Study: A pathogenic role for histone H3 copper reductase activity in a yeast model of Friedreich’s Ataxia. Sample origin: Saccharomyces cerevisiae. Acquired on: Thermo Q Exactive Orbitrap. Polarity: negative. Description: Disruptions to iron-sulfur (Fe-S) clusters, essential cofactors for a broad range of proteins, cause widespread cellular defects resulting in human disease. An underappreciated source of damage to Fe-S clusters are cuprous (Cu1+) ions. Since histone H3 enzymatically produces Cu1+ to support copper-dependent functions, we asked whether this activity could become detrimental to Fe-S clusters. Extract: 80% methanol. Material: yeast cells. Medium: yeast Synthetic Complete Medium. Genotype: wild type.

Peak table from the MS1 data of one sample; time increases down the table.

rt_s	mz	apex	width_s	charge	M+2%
264	474.1844	2.7e5	23	-	-
264	91.0513	2.3e5	17	-	-
264	468.1279	2.3e5	23	-	-
264	355.2340	2.2e5	31	-	-
264	281.0537	2.1e5	31	-	-
264	374.1556	2.1e5	14	-	-
264	420.1977	1.6e5	92	-	-
264	364.1714	1.5e5	29	-	-
264	71.0191	1.4e5	14	-	-
264	309.1083	1.2e5	32	-	-
264	432.1609	1.1e5	26	-	-
264	451.1480	1.1e5	17	-	-
264	116.0383	1.1e5	45	-	-
264	291.1177	8.0e4	23	-	-
267	74.0233	1.5e6	37	-	-
267	91.0621	1.0e6	17	-	-
267	98.0232	6.7e5	37	-	-
267	222.1335	6.6e5	17	-	-
267	266.0887	6.1e5	23	-	-
267	204.0865	5.5e5	26	-	-
267	75.0073	4.9e5	34	-	-
267	160.0827	4.7e5	40	-	-
267	89.0143	2.2e5	12	-	-
267	491.1614	2.0e5	23	-	-
267	70.0283	1.9e5	38	-	-
267	376.1712	1.3e5	11	-	-
267	580.2716	1.2e5	12	-	-
267	463.1670	7.5e4	17	-	-
270	130.0799	1.1e6	29	-	-
270	429.1976	8.2e5	34	1	-
270	346.1177	6.9e5	20	1	-
270	130.0781	5.3e5	23	-	-
270	344.1815	4.5e5	57	-	-
270	149.0439	4.4e5	28	-	-
270	383.1117	4.0e5	26	-	-
270	234.0973	3.3e5	46	-	-
270	130.0638	3.1e5	11	-	-
270	293.0507	2.6e5	17	-	-
270	419.1769	2.3e5	17	-	-
270	161.0572	2.2e5	54	-	-
270	135.0350	2.0e5	17	-	-
270	339.1409	2.0e5	14	-	-
270	89.0253	1.9e5	20	-	-
270	378.1503	1.9e5	34	-	-
270	135.0340	1.9e5	20	-	-
270	157.0116	1.9e5	23	-	-
270	426.1534	1.7e5	28	-	-
270	135.0713	1.6e5	17	-	-
270	145.9902	1.6e5	20	-	-
270	252.1080	1.4e5	11	-	-
270	271.0690	1.2e5	14	-	-
270	134.9876	1.2e5	14	-	-
270	285.0390	1.2e5	17	-	-
270	211.0635	1.1e5	14	-	-
270	335.1350	9.5e4	92	-	-
270	238.1268	9.1e4	63	-	-
270	347.1348	8.1e4	14	-	-
273	193.0704	1.1e6	26	-	-
273	130.1248	9.9e5	26	-	-
273	191.0483	6.4e5	26	-	-
273	160.0530	5.3e5	43	-	-
273	117.0350	4.5e5	31	-	-
273	136.0269	4.4e5	23	-	-
273	262.0859	3.4e5	43	-	-
273	343.0529	3.1e5	26	-	-
273	318.0809	2.6e5	23	-	-
273	372.1876	2.3e5	31	-	-
273	274.1225	2.1e5	20	-	-
273	221.9889	2.0e5	23	-	-
273	116.9270	1.8e5	57	-	-
273	256.1294	1.1e5	42	-	-
273	415.2185	8.5e4	20	-	-
273	282.1172	5.9e4	49	-	-
276	158.0808	1.5e6	23	1	9
276	130.0680	1.1e6	20	1	-
276	199.0364	8.9e5	23	-	-
276	130.0457	7.7e5	9	-	-
276	256.0930	6.7e5	26	-	-
276	128.0486	4.2e5	23	-	-
276	130.0983	3.6e5	17	-	-
276	135.0461	2.2e5	17	-	-
276	127.9946	1.9e5	20	-	-
276	341.1024	1.4e5	17	-	-
276	470.1433	1.4e5	12	-	-
276	453.1642	1.2e5	23	-	-
276	396.1220	8.9e4	14	-	-
276	258.0200	7.2e4	14	-	-
278	248.0767	6.6e5	20	-	-
278	308.1607	6.5e5	43	-	-
278	340.1613	4.9e5	26	1	-
278	156.0287	4.8e5	23	-	-
278	309.1308	4.4e5	23	-	-
278	383.1448	3.3e5	26	-	-
278	318.1284	3.2e5	42	-	-
278	201.0504	2.2e5	23	-	-
278	343.1123	2.1e5	20	-	-
278	344.1112	2.0e5	17	-	-
278	224.1030	2.0e5	31	-	-
278	261.1810	2.0e5	14	-	-
278	361.1718	1.9e5	37	-	-
278	317.1006	1.6e5	17	-	-
278	402.1979	1.6e5	48	-	-
278	171.0065	1.5e5	17	-	-
278	373.1253	1.3e5	17	-	-
278	355.1148	1.3e5	17	-	-
278	219.0434	1.2e5	26	-	-
278	265.1471	1.0e5	66	-	-
278	136.9898	9.8e4	37	-	-
278	401.2031	7.5e4	23	-	-
278	244.1189	6.9e4	55	-	-
281	130.0817	1.3e6	12	-	-
281	331.1612	1.2e6	43	1	-
281	349.1605	1.2e6	58	1	-
281	207.0762	6.7e5	20	-	-
281	201.0868	6.0e5	34	-	-
281	292.1659	4.5e5	17	-	-
281	139.0055	3.8e5	63	-	-
281	130.0758	3.6e5	26	-	-
281	316.1502	3.6e5	26	-	-
281	130.0962	3.1e5	26	-	-
281	315.0485	3.1e5	26	-	-
281	190.0496	3.1e5	20	-	-
281	251.0964	3.0e5	37	-	-
281	211.1076	2.6e5	65	-	-
281	130.1081	2.1e5	17	-	-
281	258.1085	2.0e5	29	-	-
281	310.1512	2.0e5	43	-	-
281	192.0688	1.6e5	17	-	-
281	347.1447	1.5e5	17	-	-
281	343.1610	1.4e5	26	-	-
281	117.0542	1.4e5	49	-	-
281	175.0791	1.3e5	43	-	-
281	291.1552	1.3e5	20	-	-
281	317.0440	1.3e5	17	-	-
281	280.0776	1.3e5	23	-	-
281	366.1516	1.1e5	17	-	-
281	244.0930	1.1e5	12	-	-
281	156.1015	1.1e5	59	-	-
281	158.0446	9.4e4	31	-	-
281	282.1453	8.0e4	20	-	-
281	306.0752	6.5e4	26	-	-
284	258.1815	1.0e6	17	-	-
284	215.1025	8.9e5	31	1	-
284	237.0864	7.8e5	26	1	-
284	264.0730	5.3e5	12	-	-
284	286.1400	5.0e5	23	-	-
284	325.1329	4.3e5	43	1	-
284	162.0216	3.9e5	31	-	-
284	205.0276	3.5e5	29	-	-
284	130.0654	3.2e5	23	-	-
284	261.0542	2.9e5	34	-	-
284	358.1720	2.9e5	42	-	-
284	371.1479	2.6e5	40	-	-
284	450.2079	2.4e5	45	-	-
284	277.1184	1.9e5	43	-	-
284	239.0391	1.6e5	15	-	-
284	223.0817	1.2e5	26	-	-
284	115.9192	1.1e5	34	-	-
284	185.0555	1.0e5	17	-	-
284	256.0484	9.6e4	20	-	-
284	281.1235	9.0e4	12	-	-
284	183.0761	8.8e4	20	-	-
284	427.1932	8.4e4	11	-	-
284	171.0398	8.1e4	15	-	-
284	226.1074	6.9e4	66	-	-
287	229.0819	1.0e6	20	1	-
287	128.0298	9.3e5	28	-	-
287	260.1243	9.2e5	42	1	-
287	128.0513	7.2e5	17	-	-
287	221.0656	6.8e5	31	-	-
287	322.1134	6.7e5	20	-	-
287	128.0191	6.5e5	17	-	-
287	360.0703	6.1e5	20	-	-
287	261.1078	5.9e5	31	-	-
287	290.0874	4.2e5	17	-	-
287	128.0268	3.8e5	17	-	-
287	127.9964	2.8e5	20	-	-
287	154.0606	2.2e5	31	-	-
287	200.0552	2.1e5	20	-	-
287	128.0244	2.0e5	26	-	-
287	372.2239	2.0e5	20	-	-
287	373.1716	1.8e5	31	-	-
287	388.1827	1.7e5	37	-	-
287	195.0864	1.6e5	23	-	-
287	298.1398	1.6e5	34	-	-
287	354.1400	1.4e5	26	-	-
287	372.1034	1.4e5	26	-	-
287	309.1640	1.2e5	43	-	-
287	231.0977	9.6e4	28	-	-
287	270.1085	7.3e4	23	-	-
287	371.2397	7.2e4	12	-	-
290	317.1244	1.5e6	40	-	-
290	301.1507	1.2e6	46	1	-
290	170.9955	6.8e5	60	-	-
290	290.1350	5.7e5	34	-	-
290	151.0596	5.7e5	40	-	-
290	281.1134	4.6e5	43	-	-
290	348.1400	4.4e5	26	-	-
290	152.0007	4.1e5	17	-	-
290	221.0591	3.2e5	28	-	-
290	345.0227	3.0e5	14	-	-
290	188.0552	2.9e5	34	-	-
290	434.1772	2.8e5	14	-	-
290	359.1561	2.6e5	20	-	-
290	399.1876	2.3e5	26	-	-
290	352.1615	2.2e5	26	-	-
290	334.1609	2.2e5	17	-	-
290	391.1823	2.2e5	28	-	-
290	380.1748	2.2e5	17	-	-
290	160.0876	1.8e5	11	-	-
290	347.0180	1.7e5	14	-	-
290	413.1552	1.6e5	48	-	-
290	129.1018	1.6e5	26	-	-
290	390.1440	1.5e5	14	-	-
290	253.0184	1.4e5	11	-	-
290	369.2244	1.4e5	14	-	-
290	384.1882	1.3e5	23	-	-
290	366.1296	1.2e5	11	-	-
290	402.1507	1.2e5	17	-	-
290	157.0757	1.1e5	17	-	-
290	421.1713	1.1e5	14	-	-
290	299.1351	8.4e4	25	-	-
290	198.0756	7.9e4	31	-	-
290	345.1854	7.6e4	17	-	-
290	152.0814	7.2e4	23	-	-
293	428.1408	1.2e6	14	1	-
293	128.0493	8.2e5	28	-	-
293	310.0958	7.6e5	17	-	-
293	128.0378	7.0e5	23	-	-
293	441.1725	6.5e5	17	1	-
293	302.1349	6.0e5	25	-	-
293	129.0309	4.7e5	31	-	-
293	498.1941	3.2e5	14	-	-
293	116.0701	2.5e5	37	-	-
293	303.0494	2.2e5	17	-	-
293	128.0416	2.2e5	34	-	-
293	436.1924	1.9e5	48	-	-
293	220.0638	1.5e5	28	-	-
293	197.0686	1.4e5	28	-	-
293	123.9006	1.2e5	83	-	-
293	397.1824	1.1e5	23	-	-
293	418.1931	1.1e5	11	-	-
293	411.1985	1.0e5	63	-	-
293	338.1085	9.7e4	11	-	-
293	357.1765	9.6e4	17	-	-
293	345.1404	9.3e4	45	-	-
293	110.0707	9.3e4	28	-	-
293	415.1939	8.1e4	48	-	-
293	519.1940	7.7e4	14	-	-
293	372.1766	7.1e4	37	-	-
295	118.0494	5.9e5	51	-	-
295	289.1033	4.5e5	20	-	-
295	303.1190	3.9e5	14	-	-
295	390.1326	3.2e5	17	-	-
295	377.1555	3.2e5	23	-	-
295	439.2183	2.7e5	62	-	-
295	99.0072	2.2e5	42	-	-
295	236.0592	2.2e5	40	-	-
295	363.0604	2.1e5	11	-	-
295	320.0976	2.0e5	14	-	-
295	135.0106	1.8e5	40	-	-
295	746.2406	1.3e5	19	-	-
295	376.1513	1.0e5	43	-	-
295	557.1343	1.0e5	22	-	-
295	585.2043	8.4e4	14	-	-
298	686.1395	7.9e5	14	1	-
298	191.0548	7.3e5	34	-	-
298	464.1519	5.9e5	17	1	-
298	803.2328	4.1e5	17	1	-
298	342.5659	3.6e5	14	-	-
298	515.1727	3.2e5	14	-	-
298	166.0604	3.1e5	28	-	-
298	478.1599	3.0e5	34	-	-
298	122.0708	2.7e5	28	-	-
298	343.0804	2.1e5	11	-	-
298	443.2132	1.6e5	68	-	-
298	248.0898	1.4e5	26	-	-
298	376.1351	1.3e5	14	-	-
298	267.0917	1.2e5	11	-	-
298	369.1767	1.2e5	48	-	-
298	289.0545	1.2e5	22	-	-
298	343.2338	1.1e5	14	-	-
298	96.0076	9.9e4	197	-	-
298	796.2642	9.6e4	11	-	-
301	119.0335	4.9e5	22	-	-
301	237.0908	3.8e5	50	-	-
301	495.1928	3.5e5	8	-	-
301	288.1192	3.4e5	31	-	-
301	435.1715	2.9e5	14	-	-
301	384.1507	2.9e5	26	-	-
301	270.1009	2.5e5	28	-	-
301	444.1722	2.4e5	14	-	-
301	389.2898	2.1e5	20	-	-
301	316.1140	2.1e5	19	-	-
301	128.0740	1.9e5	28	-	-
301	384.1152	1.8e5	11	-	-
301	187.0347	8.9e4	14	-	-
301	244.9814	8.5e4	20	-	-
304	128.0172	9.6e5	31	-	-
304	406.1818	9.5e5	37	1	-
304	287.1353	9.0e5	34	1	-
304	216.0865	8.0e5	34	-	-
304	415.1822	7.2e5	11	-	-
304	278.1235	6.7e5	11	-	-
304	165.0308	4.1e5	19	-	-
304	308.1240	4.0e5	17	-	-
304	664.1951	3.4e5	17	-	-
304	301.1396	3.2e5	17	-	-
304	267.0237	3.0e5	22	-	-
304	335.0909	2.8e5	11	-	-
304	293.1094	2.3e5	8	-	-
304	411.1256	2.1e5	11	-	-
304	277.0854	2.1e5	11	-	-
304	128.0433	2.0e5	34	-	-
304	266.9541	2.0e5	11	-	-
304	440.1660	1.8e5	40	-	-
304	267.1250	1.7e5	11	-	-
304	253.0928	1.7e5	39	-	-
304	435.0649	1.6e5	11	-	-
304	162.0757	1.5e5	11	-	-
304	296.0723	1.4e5	11	-	-
307	148.0362	9.8e5	11	-	-
307	174.0394	9.1e5	25	-	-
307	100.0389	8.9e5	14	-	-
307	148.0485	8.9e5	14	-	-
307	268.0698	8.6e5	22	-	-
307	149.0418	8.5e5	11	-	-
307	148.0221	8.1e5	14	-	-
307	176.0373	5.7e5	14	-	-
307	230.0660	4.6e5	14	-	-
307	371.0753	4.2e5	11	-	-
307	416.1232	3.7e5	17	-	-
307	148.0502	3.7e5	14	-	-
307	297.0938	3.5e5	11	-	-
307	103.0385	3.4e5	14	-	-
307	149.0392	3.4e5	11	-	-
307	325.1505	3.3e5	20	-	-
307	199.0710	3.2e5	14	-	-
307	187.0792	3.1e5	14	-	-
307	265.0934	2.8e5	11	-	-
307	187.0611	2.8e5	14	-	-
307	323.1192	2.5e5	17	-	-
307	147.9960	2.5e5	17	-	-
307	304.1140	2.4e5	17	-	-
307	346.0993	2.4e5	11	-	-
307	187.0419	2.2e5	17	-	-
307	148.0256	2.2e5	17	-	-
307	187.1386	1.8e5	20	-	-
307	190.0708	1.8e5	36	-	-
307	336.1038	1.8e5	14	-	-
307	474.1284	1.7e5	17	-	-
307	162.0581	1.6e5	11	-	-
307	287.1238	1.6e5	14	-	-
307	306.0569	1.5e5	11	-	-
307	337.0990	1.3e5	11	-	-
307	148.0565	1.3e5	14	-	-
307	148.0291	1.2e5	11	-	-
307	378.0784	9.5e4	11	-	-
307	187.0019	9.4e4	14	-	-
307	170.1171	6.1e4	37	-	-
309	266.0622	1.1e6	11	-	-
309	598.1478	6.3e5	11	-	-
309	130.0494	5.7e5	20	-	-
309	267.0846	3.9e5	25	-	-
309	240.0351	3.6e5	14	-	-
309	279.0936	3.4e5	11	-	-
309	156.0053	3.3e5	14	-	-
309	188.0684	2.6e5	22	-	-
309	295.0675	2.4e5	22	-	-
309	739.2433	2.2e5	14	-	-
309	132.0473	2.1e5	17	-	-
309	209.0404	1.9e5	11	-	-
309	283.0772	1.9e5	11	-	-
309	266.9586	9.9e4	17	-	-
312	455.1518	9.3e5	31	1	-
312	471.1616	7.2e5	14	-	-
312	417.0629	3.0e5	11	-	-
312	187.0627	2.9e5	14	-	-
312	341.2183	2.8e5	14	-	-
312	155.0297	2.7e5	14	-	-
312	476.1074	2.6e5	17	-	-
312	439.1204	2.5e5	11	-	-
312	231.0763	2.5e5	14	-	-
312	480.2923	2.3e5	34	1	-
312	267.1188	2.2e5	25	-	-
312	313.1507	2.2e5	20	-	-
312	308.0801	2.1e5	20	-	-
312	255.0284	1.9e5	8	-	-
312	127.0498	1.8e5	20	-	-
312	235.0716	1.7e5	23	-	-
312	457.1681	1.4e5	17	-	-
312	143.0810	1.2e5	14	-	-
312	462.2090	8.2e4	11	-	-
315	375.1508	1.2e6	11	1	-
315	136.0336	1.1e6	14	-	-
315	396.1065	9.8e5	11	-	-
315	332.1089	7.3e5	11	-	-
315	185.0918	7.2e5	23	1	29
315	145.0603	5.0e5	22	-	-
315	407.1707	4.1e5	11	1	-
